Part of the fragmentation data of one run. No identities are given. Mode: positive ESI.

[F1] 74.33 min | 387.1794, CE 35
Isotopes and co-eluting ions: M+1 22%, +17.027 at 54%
369.869 / 100, 371.265 / 61, 281.070 / 39, 353.097 / 34
282.201 / 26, 265.156 / 24, 144.958 / 24, 283.332 / 23
246.059 / 20, 119.089 / 17

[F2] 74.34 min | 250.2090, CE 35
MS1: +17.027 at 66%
173.964 / 100, 232.087 / 77, 172.974 / 39, 204.064 / 22
222.239 / 18, 209.092 / 17, 233.176 / 13, 210.826 / 12
214.222 / 12, 114.929 / 11

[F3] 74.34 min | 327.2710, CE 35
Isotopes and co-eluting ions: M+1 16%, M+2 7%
311.252 / 100, 253.047 / 21, 255.106 / 14, 250.954 / 13
310.317 / 13, 287.683 / 9, 267.235 / 8, 283.035 / 6
297.183 / 6, 265.086 / 5

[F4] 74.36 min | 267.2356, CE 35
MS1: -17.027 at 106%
249.120 / 100, 209.131 / 27, 123.030 / 24, 168.981 / 18
221.160 / 16, 121.034 / 15, 239.164 / 14, 250.972 / 13
225.017 / 13, 231.231 / 13

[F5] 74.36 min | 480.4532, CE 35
462.304 / 100, 445.177 / 18, 463.378 / 16, 434.235 / 15
223.254 / 12, 376.943 / 11, 141.081 / 11, 347.209 / 10
180.940 / 9, 444.486 / 9

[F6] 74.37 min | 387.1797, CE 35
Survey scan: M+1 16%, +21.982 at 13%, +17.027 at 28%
370.447 / 100, 371.181 / 59, 282.212 / 54, 264.124 / 34
369.755 / 15, 339.049 / 14, 118.900 / 14, 256.270 / 13
120.088 / 12, 310.877 / 12

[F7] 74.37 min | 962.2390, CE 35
774.694 / 100, 615.471 / 81, 458.221 / 53, 913.851 / 42
391.220 / 42, 820.435 / 39, 309.238 / 31

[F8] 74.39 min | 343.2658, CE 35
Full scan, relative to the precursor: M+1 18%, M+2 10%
325.195 / 100

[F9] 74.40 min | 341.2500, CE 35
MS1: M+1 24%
323.287 / 100, 247.311 / 6, 135.139 / 4

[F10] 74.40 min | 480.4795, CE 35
462.332 / 100, 463.226 / 49, 392.890 / 39, 434.220 / 39
422.489 / 36, 377.015 / 24, 421.210 / 22, 227.244 / 21
438.144 / 20, 436.409 / 19

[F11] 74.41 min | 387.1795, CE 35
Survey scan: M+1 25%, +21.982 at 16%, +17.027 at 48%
370.384 / 100, 371.139 / 69, 280.851 / 66, 339.172 / 50
342.094 / 45, 325.021 / 41, 255.074 / 39, 353.194 / 31
127.884 / 30, 282.028 / 28

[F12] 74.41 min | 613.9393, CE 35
595.519 / 100, 553.318 / 98, 483.502 / 46, 556.721 / 45
381.432 / 39, 251.298 / 39, 554.283 / 36, 406.907 / 33
577.559 / 31, 537.417 / 31

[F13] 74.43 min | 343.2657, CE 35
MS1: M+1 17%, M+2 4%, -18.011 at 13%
325.249 / 100, 307.189 / 4

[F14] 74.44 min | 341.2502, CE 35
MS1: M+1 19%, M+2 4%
323.187 / 100, 247.301 / 5

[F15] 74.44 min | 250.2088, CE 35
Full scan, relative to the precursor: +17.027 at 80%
174.048 / 100, 172.937 / 79, 114.878 / 60, 232.115 / 56
116.077 / 42, 204.235 / 34, 222.182 / 24, 190.941 / 14
180.044 / 14, 170.116 / 13

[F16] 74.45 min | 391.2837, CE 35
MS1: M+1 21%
148.966 / 100, 149.994 / 46, 280.037 / 32, 166.992 / 22
375.053 / 21, 374.125 / 19, 343.043 / 17, 167.885 / 15
278.825 / 10, 335.349 / 9

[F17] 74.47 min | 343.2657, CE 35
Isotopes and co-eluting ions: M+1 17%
325.228 / 100, 307.183 / 5

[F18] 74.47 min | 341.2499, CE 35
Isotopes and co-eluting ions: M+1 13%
323.240 / 100, 247.229 / 4

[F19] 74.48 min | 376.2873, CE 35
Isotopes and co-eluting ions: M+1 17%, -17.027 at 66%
359.151 / 100, 341.155 / 58, 358.253 / 39, 327.150 / 26
280.814 / 21, 124.852 / 19, 123.060 / 17, 139.109 / 13
182.084 / 10, 348.289 / 10

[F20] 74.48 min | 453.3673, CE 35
435.349 / 100, 210.221 / 83, 227.255 / 24, 226.114 / 24
417.425 / 18, 244.223 / 15, 436.498 / 11, 418.448 / 9
209.092 / 6, 407.330 / 5

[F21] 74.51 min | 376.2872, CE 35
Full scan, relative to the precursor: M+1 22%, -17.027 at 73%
358.309 / 100, 359.250 / 52, 341.112 / 48, 324.751 / 48
327.186 / 26, 166.989 / 22, 298.134 / 18, 152.849 / 15
280.852 / 14, 234.103 / 14

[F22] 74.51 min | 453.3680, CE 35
435.401 / 100, 210.224 / 79, 227.252 / 26, 244.128 / 24
226.129 / 22, 417.372 / 19, 436.424 / 11, 209.228 / 9
418.430 / 8, 208.239 / 5

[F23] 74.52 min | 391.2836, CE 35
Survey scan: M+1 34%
148.923 / 100, 374.332 / 46, 166.934 / 31, 150.003 / 28
280.075 / 24, 343.077 / 22, 356.723 / 19, 278.964 / 16
167.984 / 13, 373.658 / 10

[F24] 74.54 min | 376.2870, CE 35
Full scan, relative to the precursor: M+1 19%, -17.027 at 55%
358.085 / 100, 359.075 / 79, 331.234 / 38, 341.316 / 37
202.247 / 29, 311.239 / 20, 158.952 / 19, 288.325 / 19
322.723 / 16, 357.000 / 15

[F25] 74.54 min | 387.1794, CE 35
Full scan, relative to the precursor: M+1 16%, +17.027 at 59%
281.047 / 100, 369.277 / 92, 255.116 / 36, 262.938 / 35
119.078 / 33, 368.234 / 28, 126.864 / 27, 265.237 / 20
341.126 / 14, 351.156 / 13

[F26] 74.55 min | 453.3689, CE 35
435.390 / 100, 210.063 / 74, 227.209 / 30, 226.181 / 20
417.392 / 18, 244.058 / 13, 436.418 / 12, 418.320 / 8
208.196 / 5

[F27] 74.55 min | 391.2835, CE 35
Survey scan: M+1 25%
149.072 / 100, 149.964 / 71, 343.230 / 38, 374.246 / 33
280.015 / 31, 279.016 / 26, 375.074 / 19, 166.890 / 13
113.062 / 12, 167.914 / 12

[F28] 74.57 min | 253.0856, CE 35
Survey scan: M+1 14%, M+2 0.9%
253.089 / 100, 150.963 / 24, 151.967 / 12, 239.086 / 3
238.170 / 3, 129.018 / 2, 226.180 / 2, 130.004 / 2

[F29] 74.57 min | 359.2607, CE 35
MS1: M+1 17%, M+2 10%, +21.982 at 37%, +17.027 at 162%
341.274 / 100, 251.145 / 16, 313.135 / 11, 323.332 / 8
137.087 / 7, 270.918 / 5

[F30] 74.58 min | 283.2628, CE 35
268.091 / 100, 265.241 / 79, 247.200 / 38, 240.075 / 31
94.944 / 17, 151.064 / 15, 135.023 / 14, 269.193 / 14
267.243 / 14, 108.975 / 13

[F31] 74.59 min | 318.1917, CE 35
301.054 / 100, 300.322 / 60, 283.050 / 35, 112.935 / 21
262.323 / 19, 287.056 / 18, 94.873 / 10, 100.963 / 9
272.083 / 8, 168.943 / 7

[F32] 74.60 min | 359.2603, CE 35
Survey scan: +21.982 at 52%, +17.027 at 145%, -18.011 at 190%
341.157 / 100, 323.209 / 12, 342.140 / 8, 349.750 / 6
305.142 / 6, 265.272 / 5, 251.277 / 5, 313.341 / 4

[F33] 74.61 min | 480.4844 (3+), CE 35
462.231 / 100, 463.086 / 41, 423.332 / 23, 366.193 / 22
336.305 / 22, 363.589 / 17, 422.246 / 16, 434.556 / 13
313.621 / 12, 392.384 / 12

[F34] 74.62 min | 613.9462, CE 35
596.348 / 100, 595.355 / 74, 349.294 / 52, 250.909 / 28
365.087 / 27, 350.994 / 25, 411.117 / 25, 465.345 / 24
469.273 / 24, 367.307 / 24

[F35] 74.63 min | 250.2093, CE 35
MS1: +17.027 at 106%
174.071 / 100, 232.117 / 75, 173.128 / 48, 209.038 / 37
114.920 / 17, 96.016 / 16, 222.077 / 15, 180.195 / 13
233.111 / 12, 175.976 / 10

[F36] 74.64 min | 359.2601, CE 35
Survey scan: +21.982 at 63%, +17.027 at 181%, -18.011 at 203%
341.278 / 100, 323.209 / 20, 331.230 / 5, 342.105 / 4
317.296 / 4

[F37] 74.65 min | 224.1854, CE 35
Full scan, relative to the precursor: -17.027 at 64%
182.809 / 100, 206.988 / 56, 207.967 / 6

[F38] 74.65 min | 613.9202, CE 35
595.291 / 100, 367.034 / 58, 457.110 / 44, 464.308 / 39
211.186 / 38, 224.180 / 38, 540.241 / 35, 349.141 / 30
596.346 / 29, 407.297 / 29

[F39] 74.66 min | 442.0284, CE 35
381.366 / 100, 424.277 / 94, 396.261 / 89, 401.010 / 72
293.346 / 61, 379.220 / 60, 383.165 / 45, 432.929 / 40
423.150 / 39, 251.197 / 36

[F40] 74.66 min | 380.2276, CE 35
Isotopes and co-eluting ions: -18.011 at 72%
362.226 / 100, 363.307 / 40, 253.224 / 8, 246.182 / 8
318.227 / 7, 344.364 / 7, 324.219 / 7, 291.122 / 6
283.071 / 5, 315.937 / 5

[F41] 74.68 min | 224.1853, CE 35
182.886 / 100, 206.994 / 54, 200.874 / 6, 208.068 / 5

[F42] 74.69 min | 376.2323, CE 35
341.254 / 100, 359.112 / 90, 358.328 / 86, 330.877 / 27
155.104 / 25, 327.024 / 25, 296.319 / 25, 112.944 / 22
309.234 / 22, 122.921 / 19

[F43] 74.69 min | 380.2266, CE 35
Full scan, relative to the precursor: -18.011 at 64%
362.156 / 100, 363.209 / 65, 292.321 / 28, 215.799 / 25
343.964 / 23, 338.795 / 19, 324.403 / 18, 364.184 / 17
354.118 / 16, 278.339 / 15

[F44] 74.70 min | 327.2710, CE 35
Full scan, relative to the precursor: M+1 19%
311.139 / 100, 252.955 / 30, 251.181 / 13, 255.154 / 12
297.216 / 9, 283.191 / 8, 287.842 / 7, 312.054 / 7
183.022 / 6, 293.294 / 6

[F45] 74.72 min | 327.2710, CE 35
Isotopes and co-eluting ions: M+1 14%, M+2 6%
311.179 / 100, 253.047 / 31, 250.897 / 19, 255.175 / 17
283.164 / 9, 197.028 / 9, 297.264 / 8, 174.974 / 8
287.978 / 8, 182.971 / 6

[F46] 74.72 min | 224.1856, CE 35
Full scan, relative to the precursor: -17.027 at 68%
182.913 / 100, 207.028 / 46, 208.013 / 7, 200.769 / 6
206.178 / 5

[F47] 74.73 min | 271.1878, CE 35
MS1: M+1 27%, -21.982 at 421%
253.095 / 100, 157.057 / 9, 142.816 / 6, 225.142 / 5
136.994 / 5, 229.255 / 5, 177.053 / 4

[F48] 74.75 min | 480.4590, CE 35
462.333 / 100, 463.307 / 41, 453.131 / 18, 421.445 / 14
434.061 / 13, 438.990 / 12, 420.288 / 12, 288.996 / 11
445.288 / 10, 384.793 / 7

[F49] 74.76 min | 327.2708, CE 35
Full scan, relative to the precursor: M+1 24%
311.192 / 100, 252.970 / 21, 251.068 / 17, 255.159 / 14
297.138 / 9, 183.105 / 8, 283.265 / 5, 225.052 / 4

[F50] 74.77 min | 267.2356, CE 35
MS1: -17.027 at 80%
249.258 / 100, 231.042 / 32, 208.957 / 26, 251.056 / 26
123.052 / 15, 239.168 / 11, 250.042 / 11, 225.191 / 10
193.240 / 9, 221.082 / 8

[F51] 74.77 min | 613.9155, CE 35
596.175 / 100, 539.372 / 94, 553.503 / 85, 493.272 / 75
595.301 / 70, 327.187 / 57, 567.449 / 45, 525.337 / 44
265.292 / 40, 283.141 / 39

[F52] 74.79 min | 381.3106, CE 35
346.284 / 100, 364.336 / 69, 363.310 / 60, 329.386 / 27
328.351 / 19, 347.306 / 12, 311.386 / 5

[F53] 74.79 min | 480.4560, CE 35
462.400 / 100, 463.337 / 47, 445.092 / 17, 420.339 / 16
418.460 / 12, 360.248 / 11, 323.015 / 10, 427.311 / 9
350.270 / 7, 296.288 / 7

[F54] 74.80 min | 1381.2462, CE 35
928.510 / 100, 1362.729 / 33

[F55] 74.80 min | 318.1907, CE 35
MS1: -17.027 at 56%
301.007 / 100, 300.255 / 46, 282.982 / 18, 262.160 / 15
168.941 / 11, 112.977 / 10, 276.854 / 7, 261.158 / 7
154.809 / 7, 101.131 / 6

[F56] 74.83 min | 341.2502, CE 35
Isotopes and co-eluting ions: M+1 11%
323.243 / 100, 247.170 / 6

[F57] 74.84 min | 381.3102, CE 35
346.222 / 100, 364.237 / 63, 363.271 / 61, 329.331 / 24
328.335 / 23, 347.374 / 11, 311.320 / 8, 303.273 / 4

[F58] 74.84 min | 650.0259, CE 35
561.241 / 100, 604.085 / 84, 417.463 / 68, 393.466 / 56
366.198 / 53, 470.392 / 51, 364.423 / 47, 270.197 / 46
603.058 / 46, 640.690 / 45

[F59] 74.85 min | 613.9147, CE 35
595.231 / 100, 525.516 / 60, 539.451 / 58, 483.345 / 57
353.203 / 46, 596.233 / 45, 473.288 / 40, 369.290 / 40
351.145 / 38, 367.248 / 37

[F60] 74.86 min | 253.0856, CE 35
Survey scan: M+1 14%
150.969 / 100, 238.106 / 14, 235.053 / 9, 129.001 / 8
225.198 / 8, 197.165 / 7

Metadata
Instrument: LTQ-FT (Thermo Fisher Scientific)
This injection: a blank or control run
Title: LC-MS analysis of parsley
